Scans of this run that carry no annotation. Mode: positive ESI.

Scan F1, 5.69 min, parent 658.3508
<MZ>102.060 110.064 124.075 129.095 133.078 136.067 144.068 146.086 155.090 166.080 168.098 177.102 221.127 240.120</MZ>
<rel>42 32 34 30 100 40 42 22 24 33 25 75 25 31</rel>

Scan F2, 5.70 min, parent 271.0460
<MZ>140.016 141.020 142.014 158.037 165.011 167.007 191.060 207.077 208.085 226.026 242.044 243.051 245.048 271.046</MZ>
<rel>61 7 15 7 39 13 7 10 47 18 6 16 7 100</rel>

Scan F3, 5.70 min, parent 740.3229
<MZ>102.048 120.073 129.057 129.094 136.066 181.086 187.058 199.094 230.136 248.143 258.091 349.186 359.172 446.234</MZ>
<rel>73 78 47 68 89 34 61 36 30 36 100 33 37 61</rel>

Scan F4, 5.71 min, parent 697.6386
<MZ>102.047 120.073 129.094 130.078 136.066 147.101 181.085 202.072 247.092 248.143 265.101 275.086 446.231 680.322</MZ>
<rel>33 59 61 26 100 34 26 30 49 55 99 66 41 27</rel>

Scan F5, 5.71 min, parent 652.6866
<MZ>102.049 110.063 111.066 120.072 124.073 129.094 133.079 146.082 177.100 186.107 226.138 230.131 266.098 285.111</MZ>
<rel>34 55 23 53 59 82 100 39 72 21 29 29 36 23</rel>

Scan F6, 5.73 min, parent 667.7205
<MZ>102.064 110.066 120.076 124.076 129.099 133.082 136.070 146.089 177.107 201.116 215.131 539.996 622.012 623.017</MZ>
<rel>11 7 18 11 29 28 12 9 10 6 7 10 100 24</rel>

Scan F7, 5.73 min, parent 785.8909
<MZ>110.068 120.077 129.061 129.098 130.043 136.070 159.086 183.107 187.136 213.081 216.128 330.163 596.256 785.896</MZ>
<rel>77 83 33 100 32 62 81 37 31 32 35 31 34 44</rel>

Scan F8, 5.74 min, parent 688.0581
<MZ>110.067 120.077 129.098 133.082 136.072 144.073 146.090 169.125 177.108 187.101 228.131 232.118 240.132 311.160</MZ>
<rel>29 55 100 94 44 47 27 27 45 22 23 29 22 22</rel>

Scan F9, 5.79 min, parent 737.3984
<MZ>110.072 120.080 129.101 136.075 159.087 213.082 226.148 229.118 237.131 240.131 243.133 350.223 687.356 733.746</MZ>
<rel>92 60 92 100 36 38 34 33 48 31 35 36 37 34</rel>

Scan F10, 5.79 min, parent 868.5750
<MZ>120.081 129.101 136.075 144.063 159.090 169.094 183.149 201.118 213.081 215.139 216.098 227.105 245.072 312.150</MZ>
<rel>42 100 57 35 38 45 25 30 33 25 25 27 25 31</rel>

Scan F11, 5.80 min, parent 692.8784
<MZ>110.071 120.080 129.101 136.074 201.122 213.085 231.098 232.110 380.190 467.222 528.292 583.817 596.269 692.878</MZ>
<rel>57 38 100 31 28 47 27 34 29 54 30 31 56 40</rel>

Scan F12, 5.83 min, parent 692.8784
<MZ>110.070 120.079 129.101 199.105 201.122 213.086 215.137 219.135 226.155 239.114 240.135 267.108 596.259 692.878</MZ>
<rel>34 59 100 27 28 23 28 22 18 25 24 19 18 23</rel>

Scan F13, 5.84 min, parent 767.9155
<MZ>102.056 120.080 129.102 136.075 155.080 157.096 159.092 186.122 187.142 201.123 240.135 257.119 317.215 464.737</MZ>
<rel>23 64 100 54 22 21 21 57 39 26 27 21 21 22</rel>

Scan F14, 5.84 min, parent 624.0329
<MZ>477.988 540.005 558.016 622.029</MZ>
<rel>5 14 4 100</rel>

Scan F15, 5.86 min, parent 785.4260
<MZ>110.071 120.080 129.101 136.073 169.133 181.098 186.122 189.086 199.106 201.120 233.151 252.127 388.257 757.465</MZ>
<rel>31 46 100 42 38 22 49 25 39 24 28 22 31 27</rel>

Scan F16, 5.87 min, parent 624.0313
<MZ>477.988 540.004 558.016 622.029</MZ>
<rel>4 12 4 100</rel>

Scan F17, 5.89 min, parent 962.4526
<MZ>110.071 129.100 130.099 136.075 138.052 155.080 159.090 183.144 228.130 242.116 341.182 374.165 375.170 627.311</MZ>
<rel>50 92 33 58 34 38 71 47 33 49 32 100 45 35</rel>

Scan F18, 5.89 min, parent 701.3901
<MZ>120.081 129.101 130.048 147.075 215.135 217.083 242.184 243.132 244.132 245.075 358.161 456.278 487.200 555.346</MZ>
<rel>43 76 26 50 29 53 24 45 28 100 58 26 41 26</rel>

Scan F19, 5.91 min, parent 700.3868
<MZ>110.070 120.080 129.102 130.049 147.074 159.075 217.080 229.116 243.134 245.076 246.077 312.157 328.194 487.204</MZ>
<rel>75 51 71 38 56 26 35 32 44 100 33 27 35 29</rel>

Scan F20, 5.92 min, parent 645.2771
<MZ>110.071 120.080 129.102 166.085 189.085 209.102 226.118 228.135 233.138 253.116 267.177 469.244 470.250 645.281</MZ>
<rel>14 26 26 16 13 13 23 13 13 15 13 100 41 47</rel>

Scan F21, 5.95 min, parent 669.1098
<MZ>110.070 120.080 129.102 166.086 185.126 187.141 209.101 231.118 235.108 253.116 280.139 540.006 622.029 623.033</MZ>
<rel>16 36 13 19 10 9 25 9 9 13 9 11 100 23</rel>

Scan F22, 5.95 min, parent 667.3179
<MZ>110.072 120.079 129.102 136.075 166.085 187.144 201.118 209.103 213.086 240.132 253.114 280.138 622.027 623.029</MZ>
<rel>12 23 15 18 14 9 9 16 8 8 8 10 100 18</rel>

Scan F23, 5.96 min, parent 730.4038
<MZ>120.080 129.101 130.046 136.075 159.090 169.136 173.124 185.128 187.143 197.126 223.107 231.108 240.131 249.119</MZ>
<rel>68 100 34 91 67 38 37 34 35 33 43 33 33 31</rel>

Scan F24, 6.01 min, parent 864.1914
<MZ>110.070 120.080 129.101 130.064 136.073 159.091 169.132 183.110 215.096 216.099 233.093 272.123 303.143 774.359</MZ>
<rel>46 69 100 24 62 73 15 20 17 21 15 17 23 16</rel>

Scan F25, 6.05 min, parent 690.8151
<MZ>104.052 110.071 120.080 129.100 130.063 136.074 159.090 209.100 216.109 221.093 329.158 357.155 358.151 542.235</MZ>
<rel>43 67 100 65 25 65 70 26 24 49 33 25 30 55</rel>

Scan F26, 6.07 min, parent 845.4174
<MZ>110.070 120.080 129.101 136.073 141.100 155.079 159.091 173.127 183.148 185.091 195.074 199.106 249.159 531.250</MZ>
<rel>57 39 100 32 16 23 31 15 16 16 17 21 16 16</rel>

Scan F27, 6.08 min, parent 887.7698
<MZ>110.069 120.079 129.101 132.079 136.076 159.086 175.084 183.149 201.118 213.091 213.156 228.175 240.133 460.227</MZ>
<rel>43 66 100 22 38 27 24 22 22 25 27 23 34 22</rel>

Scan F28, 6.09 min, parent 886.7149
<MZ>110.071 120.079 129.100 136.074 156.075 159.090 183.113 185.093 197.124 199.108 201.121 227.174 240.132 313.147</MZ>
<rel>31 49 100 37 25 27 26 40 30 28 30 29 26 31</rel>

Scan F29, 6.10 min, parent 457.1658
<MZ>103.053 117.070 167.085 181.100 182.096 190.039 210.089 211.110 212.112 220.110 238.122 239.125 268.131 269.135</MZ>
<rel>11 7 13 8 22 5 17 34 10 7 100 13 59 14</rel>

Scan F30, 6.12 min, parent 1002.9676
<MZ>120.080 129.102 136.075 137.077 205.096 217.083 227.066 245.075 268.128 277.116 328.110 334.137 374.119 537.293</MZ>
<rel>100 76 61 29 68 41 41 32 32 35 29 43 44 30</rel>

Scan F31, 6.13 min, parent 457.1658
<MZ>103.052 117.070 167.084 181.100 182.095 210.090 211.110 212.113 222.103 238.121 239.125 250.121 268.131 269.134</MZ>
<rel>6 6 9 16 23 20 42 10 8 100 22 6 65 11</rel>

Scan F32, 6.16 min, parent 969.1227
<MZ>110.070 120.080 129.102 136.074 159.092 181.060 183.110 185.090 215.100 217.080 240.093 245.075 297.155 374.121</MZ>
<rel>41 56 100 39 28 29 25 27 32 70 24 69 24 43</rel>

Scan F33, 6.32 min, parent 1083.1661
<MZ>120.080 129.101 187.106 201.123 231.167 233.164 235.107 242.146 243.135 244.091 261.157 276.135 356.230 730.889</MZ>
<rel>100 99 50 26 35 42 19 16 27 16 45 21 19 20</rel>

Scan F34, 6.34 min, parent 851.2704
<MZ>102.054 110.070 120.079 129.101 136.074 159.089 187.107 197.125 201.123 215.102 233.163 240.134 261.157 356.224</MZ>
<rel>25 22 100 83 40 20 40 20 26 25 24 18 21 21</rel>

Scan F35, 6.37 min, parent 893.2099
<MZ>102.054 110.070 120.080 129.102 136.075 159.089 187.106 187.144 199.106 201.120 215.137 233.163 240.134 242.148</MZ>
<rel>25 20 73 100 16 16 30 15 17 23 18 19 26 17</rel>

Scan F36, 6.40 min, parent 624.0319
<MZ>477.987 540.006 558.015 622.029</MZ>
<rel>5 12 4 100</rel>

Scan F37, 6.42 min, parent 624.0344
<MZ>393.969 477.988 540.005 558.015 622.030</MZ>
<rel>4 6 12 5 100</rel>

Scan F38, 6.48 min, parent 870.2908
<MZ>102.057 110.073 120.083 129.105 136.078 146.065 171.116 197.130 201.125 213.093 215.144 217.087 226.124 240.139</MZ>
<rel>15 19 42 100 28 13 17 13 24 18 13 14 15 19</rel>

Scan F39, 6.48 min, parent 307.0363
<MZ>128.063 129.073 158.979 159.986 160.976 161.978 191.090 196.998 212.043 213.046 214.041 275.044 277.038 305.164</MZ>
<rel>9 19 100 9 43 8 11 9 33 7 10 12 9 8</rel>

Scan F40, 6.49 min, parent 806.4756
<MZ>102.057 110.073 120.083 129.105 136.078 146.066 159.095 173.133 187.147 201.128 215.143 226.125 240.139 241.087</MZ>
<rel>12 26 42 100 39 12 17 15 18 21 14 14 25 11</rel>

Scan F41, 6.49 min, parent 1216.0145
<MZ>110.074 120.084 129.104 136.078 189.129 191.123 211.148 219.117 226.123 240.103 249.165 284.130 363.173 656.610</MZ>
<rel>36 88 100 68 24 24 25 30 29 24 26 76 25 31</rel>

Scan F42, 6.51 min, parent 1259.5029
<MZ>120.081 129.102 136.075 173.129 189.121 191.119 201.125 226.153 284.125 631.819 656.341 684.621 684.866 730.900</MZ>
<rel>100 58 58 22 21 22 27 22 74 18 26 19 21 22</rel>

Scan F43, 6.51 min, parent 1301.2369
<MZ>110.072 120.080 129.102 136.075 173.128 189.122 226.122 284.124 631.606 631.826 684.611 684.865 685.116 685.370</MZ>
<rel>21 100 61 50 30 27 22 70 21 23 25 23 23 32</rel>

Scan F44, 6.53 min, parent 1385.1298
<MZ>120.077 129.097 132.096 136.071 143.115 189.117 226.113 284.116 397.200 684.846 685.096 702.852 730.870 974.161</MZ>
<rel>63 66 25 90 39 43 35 100 24 27 23 23 27 26</rel>

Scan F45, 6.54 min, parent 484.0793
<MZ>129.067 146.042 158.971 159.977 160.967 212.035 247.001 248.999 250.995 261.016 275.030 277.028 278.026 307.017</MZ>
<rel>37 15 100 13 78 30 35 32 13 22 62 31 12 12</rel>

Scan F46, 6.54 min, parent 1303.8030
<MZ>110.066 120.077 129.098 136.071 143.113 189.118 201.114 226.149 266.154 284.115 285.121 292.122 684.846 912.787</MZ>
<rel>26 100 93 72 35 29 34 33 28 86 30 28 35 27</rel>

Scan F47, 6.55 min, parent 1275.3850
<MZ>110.068 120.077 129.097 136.070 183.144 189.117 201.117 219.107 284.117 685.097 685.348 731.128 912.785 913.119</MZ>
<rel>39 64 100 38 25 31 28 21 92 22 23 22 24 24</rel>

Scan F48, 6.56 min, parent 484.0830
<MZ>129.067 130.068 146.043 158.973 159.979 160.970 192.045 212.036 247.001 249.002 261.017 275.034 276.038 277.030</MZ>
<rel>21 8 7 100 6 53 10 15 13 5 6 35 12 17</rel>

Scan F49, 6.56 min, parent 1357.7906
<MZ>120.078 129.101 136.074 189.119 191.116 201.121 284.116 405.206 649.336 684.849 730.889 875.444 912.804 974.851</MZ>
<rel>82 71 60 54 30 35 100 23 31 39 34 27 41 23</rel>

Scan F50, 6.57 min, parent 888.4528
<MZ>110.070 120.079 129.100 136.073 173.125 187.140 215.134 216.093 242.145 259.103 277.110 716.432 823.499 823.999</MZ>
<rel>24 95 100 23 27 32 48 41 30 35 25 33 27 24</rel>

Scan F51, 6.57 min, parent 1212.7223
<MZ>110.070 120.079 129.099 136.072 157.128 185.088 189.119 219.110 226.113 266.154 284.119 632.063 657.081 684.856</MZ>
<rel>32 99 100 76 23 24 33 22 31 21 63 21 27 26</rel>

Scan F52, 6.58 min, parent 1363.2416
<MZ>110.069 120.078 129.098 136.073 143.113 189.119 226.115 231.093 231.114 249.154 284.118 302.198 685.340 913.123</MZ>
<rel>39 100 68 67 19 33 21 23 21 19 63 19 18 18</rel>

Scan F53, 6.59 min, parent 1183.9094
<MZ>110.068 120.078 121.082 129.099 136.074 226.149 284.121 292.123 310.212 346.136 369.208 397.201 563.267 656.583</MZ>
<rel>37 99 36 100 56 26 40 22 25 23 25 26 26 35</rel>

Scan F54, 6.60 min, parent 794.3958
<MZ>102.052 120.077 129.099 136.074 187.137 215.135 216.094 227.099 228.129 242.143 244.087 286.133 716.430 716.930</MZ>
<rel>19 91 100 23 20 29 24 18 17 16 16 17 23 20</rel>

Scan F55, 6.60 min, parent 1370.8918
<MZ>110.069 120.078 129.099 136.073 189.119 240.094 284.120 656.329 656.838 684.603 685.099 730.880 731.386 974.165</MZ>
<rel>37 100 74 46 51 28 72 39 33 28 31 33 32 29</rel>

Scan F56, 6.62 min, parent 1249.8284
<MZ>110.072 120.080 129.101 132.101 136.075 173.126 183.149 185.092 201.120 226.154 249.153 284.124 656.333 730.632</MZ>
<rel>22 90 100 27 70 28 30 33 30 25 24 51 26 22</rel>

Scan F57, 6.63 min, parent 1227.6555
<MZ>110.071 120.080 121.082 129.101 136.075 171.110 189.123 191.118 226.155 284.123 285.123 369.211 631.829 684.609</MZ>
<rel>63 95 29 100 61 34 32 33 49 66 29 27 32 28</rel>

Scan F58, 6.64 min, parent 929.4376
<MZ>110.073 120.083 129.105 130.068 136.079 141.104 159.096 167.086 169.136 183.153 201.130 500.247 812.792 813.129</MZ>
<rel>48 48 100 24 47 21 47 20 17 22 22 22 24 19</rel>

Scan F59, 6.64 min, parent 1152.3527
<MZ>110.074 120.084 129.105 136.079 143.121 159.095 169.100 169.138 185.097 200.140 203.110 211.152 284.131 397.214</MZ>
<rel>32 72 100 65 32 47 33 30 32 27 27 24 53 27</rel>

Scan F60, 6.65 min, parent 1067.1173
<MZ>110.074 120.084 129.105 130.068 136.078 159.096 167.083 169.138 171.115 185.096 213.089 226.163 312.161 812.790</MZ>
<rel>38 41 100 25 66 62 27 25 32 32 35 27 24 27</rel>

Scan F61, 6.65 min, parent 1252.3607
<MZ>110.073 120.084 129.105 136.078 157.100 183.154 189.129 211.147 226.161 284.131 397.220 656.856 685.133 685.383</MZ>
<rel>25 100 94 63 47 32 37 24 24 69 29 23 25 27</rel>

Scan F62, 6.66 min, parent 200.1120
<MZ>96.964 106.066 107.074 108.046 109.054 117.146 156.084 158.081 160.963 167.086 184.075 185.085 198.096 200.112</MZ>
<rel>10 16 14 30 100 9 16 10 10 16 10 33 12 43</rel>

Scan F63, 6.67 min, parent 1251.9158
<MZ>103.056 110.075 120.084 129.104 136.078 171.117 185.168 189.129 219.115 284.131 656.865 684.879 685.130 713.150</MZ>
<rel>26 31 100 98 58 26 31 38 24 57 48 24 35 36</rel>

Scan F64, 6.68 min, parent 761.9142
<MZ>110.073 120.083 129.105 130.067 136.079 159.095 173.132 186.130 197.133 201.127 212.108 213.094 216.139 217.088</MZ>
<rel>40 63 100 17 37 30 19 16 21 29 20 15 17 18</rel>

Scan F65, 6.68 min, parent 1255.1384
<MZ>110.072 120.083 129.105 136.079 143.120 185.168 189.128 219.118 284.131 397.218 656.608 684.641 685.377 730.905</MZ>
<rel>18 100 61 55 17 18 34 20 45 18 20 23 18 19</rel>

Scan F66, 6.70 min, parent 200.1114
<MZ>106.064 106.940 108.049 109.055 110.062 114.958 130.065 149.026 153.964 156.085 168.084 185.088 196.980 200.112</MZ>
<rel>20 12 29 100 15 8 9 10 8 9 14 27 11 27</rel>

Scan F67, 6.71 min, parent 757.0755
<MZ>110.073 120.084 129.105 136.079 149.026 159.094 169.099 181.110 185.169 186.128 209.108 212.109 213.165 215.145</MZ>
<rel>100 66 85 39 20 24 21 20 34 22 27 20 20 21</rel>

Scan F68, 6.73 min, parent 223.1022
<MZ>121.032 149.027 150.030</MZ>
<rel>13 100 14</rel>

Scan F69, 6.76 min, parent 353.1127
<MZ>111.999 121.006 130.011 149.022 167.996 176.999 186.005 195.010 197.002 204.016 204.977 225.038 251.019 297.058</MZ>
<rel>9 19 14 18 26 22 24 100 11 35 10 8 18 9</rel>

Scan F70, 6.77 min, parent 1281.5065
<MZ>101.069 110.069 120.078 129.099 132.099 136.072 143.114 189.119 203.099 216.092 219.104 284.119 397.202 730.617</MZ>
<rel>20 26 100 30 18 42 19 26 16 19 19 35 17 17</rel>

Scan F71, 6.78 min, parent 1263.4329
<MZ>110.068 120.078 129.100 136.073 165.097 183.147 189.118 200.099 201.116 284.118 397.197 631.814 656.579 656.830</MZ>
<rel>39 100 68 41 27 27 37 31 37 55 31 38 27 29</rel>

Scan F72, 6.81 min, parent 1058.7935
<MZ>110.072 120.083 129.104 136.074 138.058 159.093 161.094 171.113 173.130 183.147 217.133 226.153 237.136 631.828</MZ>
<rel>61 100 57 58 40 38 28 26 29 30 35 35 35 27</rel>

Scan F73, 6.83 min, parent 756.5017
<MZ>110.073 120.083 129.103 136.078 141.102 159.093 181.063 185.128 185.166 213.089 215.144 223.156 237.136 284.127</MZ>
<rel>73 100 99 65 19 34 20 19 20 28 26 20 25 22</rel>

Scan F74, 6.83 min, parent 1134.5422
<MZ>110.072 120.082 129.104 136.077 138.056 159.093 168.067 185.130 201.124 204.089 213.162 240.134 277.150 284.127</MZ>
<rel>31 50 100 63 68 41 39 37 37 51 28 35 32 33</rel>

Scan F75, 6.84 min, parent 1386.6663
<MZ>120.080 129.103 136.077 138.055 189.125 191.118 240.100 284.128 302.211 500.055 649.599 656.603 685.121 912.829</MZ>
<rel>97 69 100 39 59 39 38 69 34 38 34 45 42 33</rel>

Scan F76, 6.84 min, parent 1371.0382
<MZ>110.074 120.082 129.103 136.077 141.104 152.057 185.169 189.124 226.086 226.119 284.126 656.853 684.873 685.125</MZ>
<rel>25 100 52 61 24 33 23 24 22 26 43 24 38 27</rel>

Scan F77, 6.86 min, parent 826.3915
<MZ>110.071 120.080 129.100 136.076 143.117 159.090 160.091 166.057 187.138 201.125 211.144 213.085 217.081 229.125</MZ>
<rel>48 100 96 61 29 44 31 28 28 33 26 42 31 34</rel>

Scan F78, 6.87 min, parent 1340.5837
<MZ>110.070 120.079 129.101 132.101 136.075 138.055 159.090 201.120 203.099 219.109 284.124 628.541 685.117 730.633</MZ>
<rel>36 100 79 46 95 34 33 34 30 32 61 30 35 34</rel>

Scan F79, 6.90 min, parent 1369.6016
<MZ>120.079 129.068 129.100 136.074 138.051 152.057 189.121 201.125 226.155 284.121 397.200 656.588 781.048 875.117</MZ>
<rel>98 46 50 100 42 61 92 48 41 51 43 80 39 44</rel>

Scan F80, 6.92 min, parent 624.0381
<MZ>477.992 540.009 558.020 622.034</MZ>
<rel>5 13 6 100</rel>

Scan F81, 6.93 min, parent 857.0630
<MZ>110.073 120.082 129.104 130.066 132.082 136.077 157.135 159.094 169.136 185.131 201.126 213.091 258.126 286.126</MZ>
<rel>15 60 100 31 15 37 14 79 17 16 15 22 16 16</rel>

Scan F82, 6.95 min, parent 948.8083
<MZ>120.082 129.104 130.066 136.078 159.092 169.100 187.074 199.148 200.141 213.089 284.127 427.189 809.443 894.003</MZ>
<rel>50 100 19 35 49 17 23 17 20 25 18 21 20 18</rel>

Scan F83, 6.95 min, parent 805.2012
<MZ>110.073 120.082 129.104 130.067 132.082 136.077 155.083 157.135 159.093 171.114 171.151 185.168 187.075 213.091</MZ>
<rel>19 77 100 17 18 45 23 15 87 22 17 15 18 33</rel>

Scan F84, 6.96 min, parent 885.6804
<MZ>102.056 120.082 129.104 130.067 136.077 155.083 159.093 171.115 187.075 213.090 216.100 226.121 227.106 244.098</MZ>
<rel>22 91 100 30 43 20 68 20 20 33 20 18 21 28</rel>

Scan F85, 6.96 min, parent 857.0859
<MZ>120.082 129.104 130.066 132.082 136.078 159.093 169.099 171.115 185.131 213.091 227.107 240.138 252.138 258.126</MZ>
<rel>68 100 22 15 50 87 16 17 24 22 18 16 18 17</rel>

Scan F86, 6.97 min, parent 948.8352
<MZ>110.073 120.082 129.104 130.068 136.077 141.103 157.133 159.093 169.100 185.096 213.090 284.129 809.443 894.509</MZ>
<rel>16 75 100 28 36 18 17 60 20 17 29 23 18 26</rel>

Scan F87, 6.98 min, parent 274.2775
<MZ>102.094 106.087 141.000 177.971 185.100 203.046 210.935 212.991 229.182 230.253 232.262 256.272 257.267 274.278</MZ>
<rel>9 10 11 10 12 10 11 10 11 12 10 17 14 100</rel>

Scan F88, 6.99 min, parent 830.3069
<MZ>110.074 120.083 129.105 130.069 136.078 155.087 159.095 169.136 171.117 185.097 187.076 197.134 215.145 226.125</MZ>
<rel>13 63 100 13 28 12 62 14 12 12 12 14 14 14</rel>

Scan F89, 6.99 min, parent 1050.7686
<MZ>120.083 129.105 133.064 136.078 227.107 229.088 235.114 244.099 246.114 319.209 357.150 357.185 470.236 581.296</MZ>
<rel>81 23 22 36 29 37 22 100 35 23 52 28 25 23</rel>

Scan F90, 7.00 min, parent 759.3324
<MZ>110.073 120.084 129.105 130.068 136.079 155.087 159.094 169.138 171.117 185.096 200.145 201.130 213.095 227.110</MZ>
<rel>26 65 100 23 38 16 44 16 17 15 15 17 14 14</rel>

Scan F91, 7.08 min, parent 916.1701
<MZ>110.070 120.080 121.082 129.102 130.063 130.105 136.076 155.082 159.091 169.131 173.091 201.124 212.104 213.084</MZ>
<rel>22 53 16 100 16 16 48 17 58 23 22 21 16 19</rel>

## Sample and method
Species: Homo sapiens
Acquired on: maXis
Material: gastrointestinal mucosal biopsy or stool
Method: aqueous extract, maXis
Project: Human dataset
